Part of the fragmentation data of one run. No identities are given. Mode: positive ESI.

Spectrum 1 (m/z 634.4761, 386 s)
105.0725,18.61
118.0708,27.92
129.0657,17.84
131.0720,17.84
133.0835,58.14
177.1132,20.16
209.1186,37.99
221.1418,27.14
229.2079,20.93
247.2091,17.05
273.2242,17.84
277.1848,25.57
281.1812,17.05
282.7002,17.05
284.1999,20.16
291.2329,39.54
295.3000,16.28
307.2189,16.28
309.1875,16.28
311.2150,19.39
337.1087,30.24
338.1126,34.89
339.1636,16.28
365.1394,31.78
452.3828,27.92
453.3346,30.24
453.3812,19.39
455.2585,17.05
476.3044,20.16
486.0693,18.61
547.8654,17.05
591.8788,17.84
604.3754,19.39
617.4260,100.00
618.4369,31.78
619.4344,19.39

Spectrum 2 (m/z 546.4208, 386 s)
121.0673,5.66
123.0832,5.66
131.0701,6.65
132.0919,5.17
133.0831,17.98
135.0861,7.39
148.0269,5.17
173.1449,5.17
177.1131,8.37
185.0394,6.16
204.1486,6.65
247.2014,6.90
249.1470,6.90
253.1422,7.88
265.1556,5.42
269.1734,5.66
279.1719,5.66
284.1663,6.40
291.2296,10.35
302.1935,6.40
303.2278,6.16
315.1846,9.11
335.2097,5.66
335.2577,18.23
355.2560,5.42
384.7479,5.42
403.2343,18.23
404.2364,15.03
442.4201,5.42
467.3052,6.16
491.7757,6.65
510.2256,6.40
529.3732,100.00
530.3761,23.89
531.3801,14.53
544.6729,6.65

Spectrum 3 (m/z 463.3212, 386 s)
111.0805,16.10
123.0788,16.95
125.0986,16.95
131.0701,16.95
133.0832,16.10
133.1015,17.80
144.9803,16.95
150.1438,16.95
167.0746,20.33
171.0349,16.95
177.1126,16.95
178.1142,17.80
189.0474,20.33
193.1591,16.10
195.1217,41.52
210.1322,16.10
265.1632,22.89
274.1512,16.95
275.1957,16.10
283.1726,21.19
305.1037,16.95
323.2010,20.33
330.1003,21.19
353.2876,17.80
361.2243,16.95
363.2184,18.65
363.3046,47.46
364.3185,27.97
380.3422,17.80
384.2878,19.49
385.2912,100.00
386.2940,24.57
397.1346,22.03
424.1329,17.80
456.1923,19.49
460.2141,18.65

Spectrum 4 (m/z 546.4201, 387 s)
119.0873,5.24
121.0640,7.55
122.0684,3.70
133.0861,28.66
135.0806,6.32
147.0802,4.62
149.1004,4.47
157.1061,4.78
163.1120,4.32
164.1169,3.85
165.0907,6.93
177.1115,18.03
191.1027,4.62
199.1249,3.85
209.1163,6.16
230.1539,4.01
233.1498,4.78
240.1290,4.01
291.2299,18.18
292.2391,4.16
329.7932,4.16
335.2578,13.26
337.1035,7.09
337.6566,4.32
355.2109,3.70
385.2198,4.01
403.2353,25.27
404.2334,4.62
440.7320,3.85
450.3507,3.85
460.7772,4.01
479.1550,4.16
529.3739,100.00
530.3768,25.12
531.3708,4.47
544.6774,4.78

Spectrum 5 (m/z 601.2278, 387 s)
105.0365,23.01
106.0407,21.24
126.0433,25.66
131.1088,26.54
133.0852,20.35
135.0815,20.35
141.1168,21.24
149.0598,38.05
163.0745,35.40
165.0811,25.66
166.0943,22.12
177.1046,26.54
199.1514,26.54
213.1167,21.24
221.1467,21.24
233.0824,30.08
251.1374,24.79
306.2542,23.01
316.2225,22.12
341.1032,25.66
345.2468,24.79
365.1359,100.00
367.2041,21.24
380.2256,23.01
397.2414,28.31
422.3547,37.17
434.9286,22.12
469.3137,22.12
502.8199,23.89
505.2838,25.66
584.4338,23.89
593.9100,37.17
596.3785,23.01
598.4056,31.85
599.3215,30.98
599.4034,22.12

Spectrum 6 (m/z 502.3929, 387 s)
91.0590,4.44
94.0774,4.85
99.0948,4.24
107.0730,6.06
119.0884,4.24
120.0580,4.24
133.0853,21.01
144.0839,4.44
165.0883,7.28
176.9617,4.44
177.1182,4.44
178.1187,4.65
190.9987,5.05
199.1682,4.44
212.1339,4.85
216.9564,4.44
221.1446,5.45
241.1530,4.44
247.2068,7.28
253.1410,9.30
263.1241,4.65
265.1658,4.65
273.2169,4.44
278.8257,4.44
291.2338,24.24
297.1683,4.85
317.2578,4.85
335.2568,4.44
341.1840,4.44
349.2407,4.44
359.2059,54.35
360.2112,22.02
361.2210,9.90
485.3478,100.00
486.3509,34.55
493.3022,5.45

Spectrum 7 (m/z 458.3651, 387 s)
91.0547,5.55
95.0499,5.78
105.0358,6.45
115.0549,6.00
116.0873,5.33
117.0662,5.11
133.0842,14.22
135.1161,6.00
141.1162,6.45
151.1100,5.55
165.0928,12.45
177.1094,6.89
199.1261,5.11
209.1192,9.11
210.1261,9.11
214.1222,5.55
227.1296,6.00
243.2075,5.55
279.1378,5.33
291.2349,8.45
292.2432,6.89
315.1799,100.00
316.1839,14.22
317.1844,8.89
333.1379,6.89
335.2558,12.89
338.2706,5.11
351.0860,5.33
360.8502,5.33
363.1653,6.00
363.3075,6.00
398.1415,6.00
435.2686,5.33
441.3224,60.89
442.3291,16.89
443.3219,9.33

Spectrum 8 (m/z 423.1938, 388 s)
105.0301,51.03
117.0920,22.46
124.9874,22.46
130.9654,19.40
139.1509,20.41
140.1142,24.49
151.0954,21.44
177.1602,20.41
183.1053,30.62
183.9672,25.51
197.1196,20.41
215.1708,21.44
257.1947,26.54
262.1478,23.47
263.2355,39.79
271.2388,19.40
285.1256,22.46
297.0621,19.40
301.1451,25.51
301.2782,21.44
307.2014,23.47
323.2510,20.41
326.6990,23.47
331.1378,21.44
341.2611,20.41
353.2031,30.62
359.2280,20.41
371.2192,25.51
372.2444,21.44
375.2331,20.41
389.2144,23.47
394.2158,20.41
403.2397,32.67
407.3427,22.46
420.2779,100.00
421.2808,71.44

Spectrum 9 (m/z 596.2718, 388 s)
105.0337,53.71
105.8995,3.41
106.0377,4.38
121.0600,3.41
133.0845,5.36
139.1111,3.57
149.0594,99.02
150.0616,6.33
153.0913,3.41
163.0755,100.00
163.1174,3.41
164.0801,9.90
177.1077,3.41
193.0848,31.01
221.1171,15.75
223.1559,3.57
228.1225,4.06
251.0524,3.41
254.1396,4.06
265.1987,4.71
275.2418,3.57
295.6827,3.57
301.1658,5.03
315.2899,5.52
341.1011,51.95
342.1052,10.88
365.1443,4.71
369.1357,6.82
374.2901,4.54
399.1442,16.55
463.3629,3.73
465.3079,4.54
479.1768,4.06
505.3017,4.06
579.2270,6.01
593.8878,4.22

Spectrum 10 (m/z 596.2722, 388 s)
105.0336,61.67
106.0382,4.80
149.0595,77.59
150.0615,7.21
163.0757,100.00
164.0773,16.91
165.0799,3.29
193.0850,28.03
194.0901,10.41
221.1171,19.48
222.1241,5.43
341.1025,40.92
342.1067,9.70
343.1075,3.38
369.1247,10.05
399.1448,12.90
579.2216,3.11

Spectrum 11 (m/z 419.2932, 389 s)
105.0322,61.61
133.0831,16.67
136.0815,19.56
141.1114,14.49
149.0251,14.49
163.0744,100.00
164.0796,9.42
171.1374,18.84
177.1178,20.29
186.9863,16.67
190.1698,16.67
207.1336,18.11
225.1681,17.38
235.0662,16.67
239.1522,12.32
259.0985,15.22
310.2020,14.49
353.1976,17.38
353.3135,13.77
360.7632,15.22
365.1343,16.67
365.1761,19.56
377.2152,14.49
385.2626,13.77
399.0782,14.49
399.3205,14.49
417.0765,13.04
417.2630,10.87
417.7812,14.49

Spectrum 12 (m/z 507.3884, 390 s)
133.0861,5.35
407.3363,10.33
408.3393,5.80
424.3607,21.55
425.3615,7.50
429.3190,100.00
430.3234,19.09
431.3281,3.12
490.3391,3.05
498.8541,8.39
499.3509,7.35
501.3371,3.79
501.8327,4.90
505.3236,3.27
505.8630,5.35

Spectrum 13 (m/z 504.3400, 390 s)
121.0250,3.93
133.0861,16.43
177.1104,7.59
210.1203,3.51
221.1356,6.46
239.1470,5.20
240.1525,4.07
257.2472,4.50
261.1058,5.62
266.0250,3.37
278.2217,3.37
292.2350,4.50
305.2337,4.07
325.7365,3.51
335.6975,3.65
339.2513,4.07
360.2046,3.79
403.2116,3.93
404.7062,3.65
407.3372,100.00
408.3394,30.76
409.3470,4.78
409.3994,3.65
423.9116,4.35
424.3604,37.08
425.3660,8.85
426.3714,4.21
462.1566,3.51
471.3056,3.79
473.2975,3.65
485.3087,5.62
485.3478,10.25
486.3506,3.79
487.3497,5.90
498.8504,9.83
502.3682,3.65

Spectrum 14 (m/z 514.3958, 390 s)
102.0678,21.29
103.0403,16.31
133.0818,16.31
145.0545,17.02
166.1378,19.15
177.1098,17.74
221.1391,29.80
227.1205,27.67
233.0678,16.31
240.1352,18.45
263.1531,19.86
265.7137,16.31
301.7166,17.74
306.1533,19.86
318.2090,16.31
415.2574,17.02
417.2369,23.42
429.3222,48.25
430.3287,23.42
431.3221,25.55
487.8109,20.57
494.3467,17.02
496.9210,18.45
497.3573,25.55
505.8620,100.00
506.3605,74.50
506.8622,29.80
507.9912,19.15
508.3369,16.31
508.8457,19.86
511.3487,27.67
512.3271,29.80
512.3718,16.31
512.8199,27.67

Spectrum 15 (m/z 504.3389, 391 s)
133.0846,7.42
177.1140,4.11
199.1261,3.71
239.1461,7.62
257.2487,3.51
261.2055,3.31
360.2099,3.31
371.2385,3.01
407.3351,100.00
408.3420,11.43
409.3441,6.51
424.3641,21.55
425.3670,12.43
460.1860,3.81
485.3476,4.21
486.3486,5.31
502.3696,3.21

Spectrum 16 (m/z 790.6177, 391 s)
117.0727,36.92
127.1461,38.48
133.0855,63.08
135.1185,30.76
161.1201,40.00
175.0994,44.61
175.1468,35.39
177.1120,33.84
211.0638,32.31
231.0991,30.76
250.0265,33.84
273.1841,35.39
278.0527,41.53
278.0826,32.31
285.1660,30.76
286.9852,38.48
294.0542,33.84
300.9988,30.76
327.2119,36.92
341.2649,38.48
367.2041,33.84
455.1524,35.39
492.3534,41.53
497.3201,33.84
518.7579,41.53
525.2446,33.84
565.2525,32.31
577.7051,35.39
591.3661,32.31
623.2804,41.53
663.3152,30.76
682.3450,35.39
713.3151,30.76
773.5631,100.00
787.4026,36.92
788.5692,41.53

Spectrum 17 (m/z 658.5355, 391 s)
116.0852,29.76
118.0924,29.76
133.0872,85.74
155.0830,26.19
166.0738,28.58
168.1118,35.71
177.0887,26.19
183.2156,29.76
188.1027,28.58
189.1157,26.19
201.0921,30.96
209.0812,29.76
221.1321,48.82
225.1294,26.19
259.0698,29.76
264.1540,28.58
271.1505,29.76
287.2042,27.40
327.2203,27.40
343.1491,30.96
344.2206,29.76
344.8849,38.10
359.1715,27.40
430.3300,28.58
435.3202,40.48
452.3276,33.35
469.3123,30.96
506.7599,30.96
553.4266,57.16
619.2197,28.58
637.8687,32.14
639.4182,50.00
641.4789,100.00
642.4901,35.71
655.4262,33.35
656.4888,34.53

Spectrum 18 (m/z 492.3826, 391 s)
123.1229,11.26
133.0864,13.14
161.1378,10.79
163.1454,11.26
180.0671,10.33
208.7536,10.33
227.1973,11.26
242.1544,9.86
243.1486,11.26
254.1523,10.33
283.1558,15.97
296.2335,10.79
307.7662,11.26
320.7608,10.33
321.2274,10.33
337.0979,12.67
353.3324,13.14
384.2463,18.77
391.2764,12.20
392.7477,19.24
393.7502,13.61
419.1928,11.74
428.1798,10.33
429.3201,11.26
436.7508,10.33
450.7897,10.33
454.7708,11.74
459.1569,10.33
465.2866,10.79
473.3523,10.79
483.8539,100.00
484.3485,57.76
484.4794,10.33
486.8280,20.65
487.3358,10.79
490.3116,39.91

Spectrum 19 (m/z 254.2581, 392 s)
95.0843,12.92
107.0828,22.49
109.1011,53.60
111.0815,12.45
111.1224,11.96
113.0962,14.84
114.0903,30.63
121.0995,20.58
123.1157,27.76
124.1220,20.10
125.0958,19.15
125.1336,27.28
126.1447,12.45
128.1056,36.36
135.1169,65.58
137.1335,22.49
138.1326,21.06
139.1117,37.32
139.1483,20.10
142.1241,20.10
149.1316,48.83
151.1467,15.32
153.1284,21.54
163.0738,15.79
163.1494,45.47
177.1585,28.23
179.1753,13.88
195.2052,12.92
212.2352,13.88
215.1996,13.88
219.1495,13.88
219.2100,100.00
220.2131,17.23
233.2060,22.01
237.2202,64.59
238.2251,25.85

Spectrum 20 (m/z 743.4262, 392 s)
105.0320,3.24
107.0866,3.24
111.1119,3.11
122.1035,3.11
127.1528,3.24
153.0906,5.84
190.1259,3.50
305.1140,3.11
313.2709,5.45
337.1036,6.74
338.1101,5.84
343.1700,3.50
409.7978,4.02
427.1501,12.84
428.1584,4.93
483.3666,100.00
484.0986,3.24
484.3698,28.93
485.3719,8.30
509.3859,3.76
556.2833,3.11
556.3348,3.11
614.5008,4.02
690.4045,3.24
725.3843,4.80
729.5330,6.10
730.5328,3.24
739.4420,3.24
741.4902,3.24

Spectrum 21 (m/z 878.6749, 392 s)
124.1220,39.66
125.0030,46.52
133.0877,39.66
141.0713,37.92
155.0780,37.92
171.0842,43.09
177.1141,41.37
181.0903,37.92
205.1042,39.66
236.1527,34.48
249.1783,36.20
262.1574,34.48
263.0818,36.20
265.1421,36.20
273.1808,39.66
287.1435,44.81
295.1769,43.09
317.1495,36.20
336.2223,44.81
345.2282,36.20
358.3617,36.20
365.0660,36.20
430.3134,46.52
494.2963,36.20
497.3111,37.92
507.2745,39.66
525.2399,36.20
604.8835,48.28
649.8046,36.20
659.2963,41.37
668.8414,37.92
712.1259,44.81
749.3473,43.09
809.8966,46.52
861.6172,100.00
863.6239,48.28

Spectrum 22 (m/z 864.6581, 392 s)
129.0701,51.01
133.0875,41.18
135.1184,45.12
181.1305,49.03
207.0993,51.01
221.1496,100.00
222.1412,39.24
246.1402,43.15
263.1660,39.24
282.1655,39.24
337.1014,47.06
337.1642,39.24
353.1267,39.24
377.2423,45.12
381.2264,47.06
394.1052,43.15
447.3263,39.24
490.2995,43.15
494.3228,45.12
532.2622,58.82
555.1912,43.15
582.2344,51.01
591.2209,47.06
634.8843,54.91
635.3102,45.12
704.3901,43.15
708.1893,41.18
708.4644,49.03
762.4280,49.03
784.9912,49.03
811.5213,39.24
820.5461,41.18
828.4359,39.24
847.5970,72.56
861.6024,68.65
862.6036,88.24

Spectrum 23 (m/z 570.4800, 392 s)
100.0869,11.28
127.1558,11.79
133.0856,31.28
146.0884,11.79
163.0768,13.33
177.1087,22.57
193.1231,13.85
199.1149,11.79
221.1408,12.31
227.1775,12.83
235.0762,12.83
243.1529,18.47
250.0736,12.83
261.1765,14.88
279.1777,12.31
287.1906,22.05
301.1643,20.52
309.1902,12.83
311.2114,11.79
315.2972,11.79
330.2266,13.33
331.2222,13.85
337.1005,16.41
341.2464,12.83
371.2267,14.36
372.2465,20.52
401.2635,12.83
421.3774,11.79
429.2541,12.31
473.8038,13.33
489.3161,19.49
491.3082,11.79
538.3434,11.79
553.4276,100.00
554.4335,34.87
568.4418,17.95

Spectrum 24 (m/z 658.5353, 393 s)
107.0854,9.40
121.0644,11.97
125.0986,9.40
133.0849,39.73
135.1201,9.83
154.0895,13.67
159.1155,9.40
160.1147,9.40
177.1143,19.23
183.2100,9.83
209.1522,17.53
217.9474,9.40
221.1417,11.97
221.2177,10.68
237.1314,13.25
258.1489,10.26
260.1718,9.83
309.1909,23.94
315.2882,16.67
335.8505,11.54
349.2406,10.26
365.1430,23.09
452.3359,9.40
459.2789,20.09
482.3817,36.33
500.4044,12.40
502.0533,9.40
575.2989,13.25
578.1781,10.68
603.3735,10.26
625.5706,10.68
626.8990,10.26
639.4293,11.97
641.4848,100.00
642.4868,23.09
655.4297,18.38

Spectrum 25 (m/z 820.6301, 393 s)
133.0858,77.97
163.1047,37.29
177.1125,35.59
179.1265,40.68
183.1483,37.29
235.1486,38.99
245.0527,33.89
247.0987,45.75
257.9573,33.89
265.1685,35.59
291.1938,50.85
293.0663,37.29
301.2644,38.99
351.1978,40.68
356.2458,35.59
421.1530,35.59
427.1559,45.75
439.0640,40.68
441.2706,35.59
479.7775,35.59
512.9146,37.29
527.3883,42.36
532.2439,37.29
539.4235,37.29
545.2390,38.99
617.3331,40.68
644.0195,37.29
664.2986,45.75
692.3215,38.99
694.3842,35.59
802.6478,37.29
803.5841,100.00
804.5613,55.94
817.5006,49.15
817.6007,42.36
818.5967,64.39

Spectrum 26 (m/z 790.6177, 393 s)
107.0504,13.41
133.0844,39.63
175.0968,25.59
177.1131,15.85
178.1115,12.19
210.1261,15.23
233.0647,12.19
239.1411,12.80
250.1899,14.02
272.2680,14.02
295.1906,12.80
301.1815,15.23
306.2064,12.80
310.1951,14.02
335.1768,12.19
353.2183,24.38
365.1317,12.19
366.1418,12.80
427.1585,12.80
449.2703,14.02
457.0546,12.19
477.2810,12.80
485.3023,12.80
489.0632,12.80
523.9148,12.19
528.2973,14.02
549.2855,14.02
550.2924,12.80
553.4451,15.23
597.4465,19.51
668.1680,14.02
707.8983,12.80
746.3514,14.02
773.5602,100.00
774.5597,43.28
775.5532,17.07

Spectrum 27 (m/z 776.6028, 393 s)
117.0914,14.21
141.1114,17.04
175.1046,13.07
177.1108,52.85
189.0501,12.50
213.2212,14.21
215.1883,17.04
218.1470,12.50
233.0799,15.91
257.2478,19.31
265.1593,13.64
266.1742,19.31
271.2662,30.69
277.2245,13.64
283.1665,16.48
285.1323,13.07
290.1701,14.21
293.2024,13.07
301.2707,17.62
373.2292,14.21
382.1898,13.07
387.1471,12.50
431.2419,14.21
432.2954,12.50
433.3543,13.64
436.1899,14.77
539.3681,14.77
539.4004,14.21
700.3907,13.64
755.0347,15.34
759.5458,100.00
760.5514,25.56
761.5355,18.19
773.5565,34.08
774.4913,20.46
774.5798,14.77

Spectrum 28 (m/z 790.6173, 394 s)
113.1352,20.16
133.0844,43.55
151.1028,19.35
173.0953,17.74
175.0942,17.74
221.1409,30.65
235.1000,16.13
253.0854,17.74
262.1255,20.97
265.1665,20.16
267.1776,16.13
353.2204,16.94
370.7982,20.16
382.2445,20.16
397.2386,19.35
426.4579,16.13
445.2895,21.77
471.3060,16.94
506.2813,18.55
519.1024,16.94
548.8526,18.55
549.1228,24.19
553.6794,16.13
564.2463,16.94
591.3561,18.55
629.8899,17.74
646.4594,20.16
647.5872,19.35
665.4577,17.74
719.3285,19.35
754.2542,18.55
762.8678,17.74
773.5570,100.00
774.5715,20.16
775.6114,23.39
788.4962,18.55

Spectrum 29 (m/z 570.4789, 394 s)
133.0876,24.71
134.0859,6.47
163.0289,5.76
174.0959,6.71
177.1122,30.69
178.1199,11.28
183.2076,5.76
191.0401,5.99
207.0549,7.91
221.1368,20.87
235.0390,5.76
243.1591,13.43
254.1032,5.76
257.1757,8.15
265.1638,6.47
283.1729,8.87
287.1942,7.91
290.2313,6.95
295.6898,5.76
307.1389,5.76
309.1797,9.36
314.2101,5.76
315.2884,12.23
353.2161,5.99
371.2272,20.63
406.0235,7.19
421.3451,6.47
448.6944,6.23
467.2917,6.47
469.2494,7.67
538.3394,9.60
552.4172,9.84
553.4305,100.00
554.4345,35.02
555.4451,6.47
560.3615,5.99

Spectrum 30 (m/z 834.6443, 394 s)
133.0877,36.06
134.0920,31.15
159.0775,44.26
161.1177,34.42
165.1604,34.42
181.1039,31.15
183.2184,31.15
184.0752,68.85
191.1803,44.26
210.2040,40.99
221.1474,47.53
222.1384,37.69
265.1651,42.63
277.2578,42.63
297.1617,36.06
301.1818,32.79
316.1096,36.06
320.9247,37.69
340.0944,42.63
359.2056,40.99
472.0573,32.79
492.2830,39.36
535.7866,36.06
540.8471,40.99
562.3635,47.53
569.2826,40.99
571.2577,32.79
579.4430,32.79
639.2004,44.26
686.4804,37.69
707.5074,39.36
751.5173,32.79
779.4312,32.79
817.5878,100.00
818.5893,55.74
832.0056,36.06

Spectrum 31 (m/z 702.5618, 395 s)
105.0315,7.99
113.1330,13.43
133.0855,26.53
161.1141,18.53
163.0749,22.05
164.0762,12.46
177.1125,39.95
210.1118,8.63
215.1067,8.31
215.1796,7.67
221.1339,18.85
237.1304,8.31
243.1642,9.91
265.1651,14.38
271.2625,13.43
302.8437,9.59
309.1970,7.67
310.1927,12.46
315.2878,14.38
316.2969,10.87
323.2261,7.99
343.1537,11.19
365.1347,75.76
396.2080,9.59
397.2432,12.46
427.7110,8.31
459.2829,9.91
466.2221,7.99
503.3040,15.34
509.3929,8.31
558.9080,7.67
597.4467,18.53
685.5109,100.00
686.5139,25.56
687.5197,15.97
699.4116,10.23

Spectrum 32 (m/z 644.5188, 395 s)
117.0907,6.31
131.0724,4.32
133.0859,24.15
149.0616,4.14
170.2012,4.69
177.1123,14.42
178.1127,4.14
181.0985,4.14
210.1146,5.41
213.2207,5.77
221.1390,8.29
249.1816,4.69
257.2476,10.27
267.1613,4.87
284.2669,4.51
319.2156,4.87
353.2151,5.77
365.1362,10.09
369.0047,4.32
383.7385,4.51
389.3304,7.39
397.2453,6.31
404.6624,4.32
441.2564,4.32
445.3649,5.41
459.2763,11.18
460.2917,5.77
541.3094,4.32
546.8420,4.51
566.3167,5.77
627.4671,100.00
628.4713,45.60
629.4767,14.95
629.5455,4.51
641.4821,12.07
642.4888,10.63

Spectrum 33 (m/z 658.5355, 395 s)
109.0967,5.83
111.1183,10.26
121.0316,5.83
125.1276,6.30
133.0860,17.72
146.0885,6.30
151.1150,6.53
155.1028,5.83
177.1119,7.69
199.0981,6.99
208.1374,5.83
221.1356,8.16
247.1645,5.83
265.1622,11.19
271.2635,15.85
315.2908,9.56
332.2278,5.83
353.2230,5.83
359.3128,8.62
365.1372,13.05
371.2294,7.69
397.2361,7.69
420.2723,6.30
459.2776,20.75
460.2777,6.30
462.3028,5.83
469.2945,6.53
532.8039,5.83
561.4007,12.12
574.3411,6.53
598.4567,6.06
639.4044,6.06
641.4819,100.00
642.4841,38.23
643.4888,10.96
656.4307,7.23

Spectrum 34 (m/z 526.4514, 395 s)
111.0491,5.59
113.1305,5.38
121.1060,4.97
131.0679,5.18
133.0852,18.84
134.0898,7.04
155.1004,5.80
175.0995,5.18
177.1136,10.35
184.2128,4.97
199.1290,5.38
221.1388,23.40
255.0629,5.18
262.1286,4.97
265.1631,12.42
266.1672,7.66
267.1841,6.00
271.2667,6.42
283.1764,7.45
290.7315,5.18
297.1650,4.97
309.1875,8.07
315.2867,8.07
316.2974,4.97
327.2022,33.33
338.1099,6.42
398.2170,5.18
428.2568,5.59
451.3683,5.18
465.3860,6.21
494.3176,5.18
494.8204,6.21
507.3764,9.11
509.4029,100.00
510.4065,25.46
516.3318,5.18

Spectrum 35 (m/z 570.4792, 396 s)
99.0395,10.93
113.1333,12.56
133.0854,34.43
134.0897,14.75
143.1072,10.93
151.1468,13.11
166.1404,14.75
168.1093,15.85
177.1127,54.62
178.1107,12.56
183.2022,10.93
189.0447,14.21
199.1178,10.93
221.1390,22.95
233.0812,13.66
233.1165,12.56
259.0827,12.56
265.1625,25.68
283.1769,21.85
287.1786,11.47
307.2328,11.47
309.1896,12.56
327.2028,21.31
328.1742,15.85
331.1740,12.02
348.6837,11.47
371.2259,56.27
450.7856,13.11
479.2596,13.11
480.8027,16.39
509.4112,12.02
538.3360,25.68
551.4173,12.02
553.4304,100.00
554.4372,38.26
556.4453,13.11

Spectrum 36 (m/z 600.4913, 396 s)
133.0868,21.51
171.0816,4.81
177.1117,18.62
213.2242,11.39
221.1373,21.98
227.2344,5.45
257.2444,27.76
261.1099,4.33
265.1649,7.22
301.2742,19.74
309.1903,7.71
345.3001,5.78
353.2206,10.59
361.1674,4.33
363.3036,5.30
365.1375,11.23
371.2379,5.14
377.2693,4.66
389.3255,4.97
415.2575,15.41
416.2574,10.59
451.3562,5.14
507.2969,4.66
515.4121,4.81
517.3699,48.15
518.3737,27.76
519.3149,4.97
519.3721,13.48
521.4102,5.62
583.4431,100.00
584.4437,35.13
585.4479,10.43
597.4664,9.95
597.8674,5.14
598.1591,4.33
598.4590,11.39

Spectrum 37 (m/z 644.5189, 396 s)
99.0394,11.26
105.0337,15.31
127.0766,11.71
133.0849,59.46
139.1439,11.26
149.0564,15.77
177.1132,31.53
183.2075,13.51
209.1530,11.71
221.1367,30.62
222.1421,11.71
225.1711,11.26
252.9872,10.81
257.2453,18.47
284.1813,14.41
315.2910,20.27
337.1086,13.51
365.1399,43.23
371.2301,13.96
411.3568,20.27
415.2513,12.61
427.3531,12.61
429.3701,22.07
430.3811,22.98
459.2776,32.88
561.3946,29.73
562.3996,26.58
563.4053,12.61
583.4584,20.72
611.3652,12.16
627.4648,100.00
628.4785,40.54
629.4643,23.42
641.4850,23.42
642.3732,12.61
642.4783,23.87

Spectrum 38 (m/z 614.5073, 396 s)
95.0876,5.54
100.9940,4.23
113.1351,4.23
115.1104,4.07
133.0852,13.35
163.0221,4.40
177.1116,15.80
184.0373,3.91
221.1398,14.17
233.0713,5.54
245.1928,5.70
265.1651,12.54
271.1831,5.05
283.1782,6.03
287.1974,4.56
297.8130,4.40
309.1890,10.10
309.2138,5.54
310.1950,4.40
315.2836,8.79
327.1985,6.03
337.1060,4.40
338.1047,5.70
353.2238,6.35
371.2180,7.00
415.2511,27.35
416.2559,6.52
439.7266,4.23
533.3291,5.38
571.4331,4.56
597.4578,100.00
598.4581,31.10
599.4633,5.21
600.4699,4.89
612.4226,5.70
612.4656,7.33

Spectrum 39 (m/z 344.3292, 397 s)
95.0887,4.00
105.0336,34.11
106.0348,15.43
106.0859,100.00
107.0910,3.43
121.0666,4.19
133.0877,4.00
147.1139,4.19
163.0752,77.34
164.0799,18.48
165.0785,5.14
195.0815,4.95
199.1457,6.85
225.1532,4.38
232.0490,3.81
240.2214,3.62
252.1467,4.19
260.9934,3.81
277.1615,3.62
283.2612,28.37
284.2725,11.43
285.8176,5.91
286.1168,3.62
290.1904,4.57
303.1169,4.76
308.2930,3.81
325.1913,4.38
326.3112,12.00
327.3052,8.95
328.3145,3.62
332.9673,4.76
338.9035,4.19
341.3125,4.00
342.0843,3.62
342.2079,4.38
342.2767,3.62

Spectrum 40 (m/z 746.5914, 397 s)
89.0627,15.15
105.0663,13.33
119.0883,16.36
133.0889,24.24
153.0691,13.33
163.1530,13.94
165.0964,18.78
177.1108,58.16
179.9604,14.54
221.1367,41.21
226.1089,14.54
227.1325,24.85
230.1479,16.36
239.1749,13.94
256.1594,16.96
285.1826,13.33
315.2893,19.99
327.1950,15.15
340.6957,15.75
359.3183,15.15
374.1978,13.94
375.6799,16.96
397.2422,18.19
427.1466,23.03
428.1522,18.19
441.2688,18.78
483.3622,21.82
539.3958,14.54
547.3371,18.19
558.3954,13.94
574.3407,13.94
710.2383,15.15
729.5345,100.00
730.5374,35.75
731.5253,16.36
744.5243,18.78

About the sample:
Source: Homo sapiens
Mass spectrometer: maXis
Preparation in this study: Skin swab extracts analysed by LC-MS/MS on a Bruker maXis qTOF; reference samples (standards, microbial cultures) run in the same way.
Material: skin swab
Dataset: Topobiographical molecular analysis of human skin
